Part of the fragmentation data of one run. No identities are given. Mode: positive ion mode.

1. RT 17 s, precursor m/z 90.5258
         mz intensity %
=======================
    79.0180          60
    80.0346           9
    81.0333         100
    83.0145          18
    84.0117          16
    88.0231          46

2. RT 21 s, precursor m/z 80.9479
         mz intensity %
=======================
    78.9655           1
    79.0544           3
    80.9480         100

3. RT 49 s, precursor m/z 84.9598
         mz intensity %
=======================
    84.9598         100
    85.0284          14
    85.0398          18
    85.0477          30
    85.0647           8
    85.0762          22

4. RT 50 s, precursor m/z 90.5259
         mz intensity %
=======================
    79.0181         100
    88.0232          44

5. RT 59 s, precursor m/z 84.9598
         mz intensity %
=======================
    84.9599         100
    85.0288          13
    85.0400          17
    85.0478          28
    85.0651           4
    85.0763          19
    85.0841           3

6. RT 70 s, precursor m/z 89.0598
         mz intensity %
=======================
    87.0042         100

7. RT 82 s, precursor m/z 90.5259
         mz intensity %
=======================
    79.0181         100
    88.0233          44

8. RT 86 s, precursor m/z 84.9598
         mz intensity %
=======================
    84.9599         100
    85.0286          14
    85.0398          19
    85.0473          18
    85.0648          11
    85.0762          21

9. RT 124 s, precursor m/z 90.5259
         mz intensity %
=======================
    79.0181         100
    88.0232          60

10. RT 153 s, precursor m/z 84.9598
         mz intensity %
=======================
    84.9599         100
    85.0398          31
    85.0478          21
    85.0763          41

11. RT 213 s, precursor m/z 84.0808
         mz intensity %
=======================
    84.0445         100
    84.0808          42

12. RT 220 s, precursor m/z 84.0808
         mz intensity %
=======================
    84.0446         100
    84.0809          43

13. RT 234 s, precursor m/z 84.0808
         mz intensity %
=======================
    77.5280           5
    84.0808         100

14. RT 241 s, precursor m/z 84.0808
         mz intensity %
=======================
    78.0376           5
    84.0808         100

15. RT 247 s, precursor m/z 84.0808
         mz intensity %
=======================
    79.3727           5
    84.0808         100

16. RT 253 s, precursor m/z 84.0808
         mz intensity %
=======================
    84.0445         100
    84.0557          17
    84.0810          57

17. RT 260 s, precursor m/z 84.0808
         mz intensity %
=======================
    78.4505           6
    84.0810         100

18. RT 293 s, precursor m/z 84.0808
         mz intensity %
=======================
    80.2170           7
    84.0809         100

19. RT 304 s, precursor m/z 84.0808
         mz intensity %
=======================
    80.3210           6
    84.0810         100

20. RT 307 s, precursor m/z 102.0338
         mz intensity %
=======================
    79.0181         100
    84.0445          79
    85.0286          22
    88.0232          39

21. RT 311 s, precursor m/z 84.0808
         mz intensity %
=======================
    84.0445         100
    84.0557          23
    84.0810          61

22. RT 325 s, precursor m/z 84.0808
         mz intensity %
=======================
    84.0446         100
    84.0558          28
    84.0810          84

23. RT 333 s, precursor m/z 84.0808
         mz intensity %
=======================
    82.0107           8
    84.0809         100

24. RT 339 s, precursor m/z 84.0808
         mz intensity %
=======================
    84.0445         100
    84.0809          31

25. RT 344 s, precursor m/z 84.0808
         mz intensity %
=======================
    81.8766           7
    84.0809         100

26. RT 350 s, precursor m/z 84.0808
         mz intensity %
=======================
    79.7876           8
    84.0810         100

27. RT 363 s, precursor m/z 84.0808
         mz intensity %
=======================
    80.5654           8
    84.0809         100

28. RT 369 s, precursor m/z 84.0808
         mz intensity %
=======================
    84.0445         100
    84.0556          19
    84.0809          62

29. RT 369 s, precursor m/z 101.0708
         mz intensity %
=======================
   101.0347          25
   101.0710         100
   101.0789          20
   101.1072           5

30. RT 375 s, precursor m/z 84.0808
         mz intensity %
=======================
    81.5241           7
    84.0808         100

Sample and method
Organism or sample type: Homo sapiens
MS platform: Q Exactive
Sample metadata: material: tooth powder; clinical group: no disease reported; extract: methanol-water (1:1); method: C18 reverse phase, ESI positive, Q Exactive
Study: phase2 1000 teeth
Accession: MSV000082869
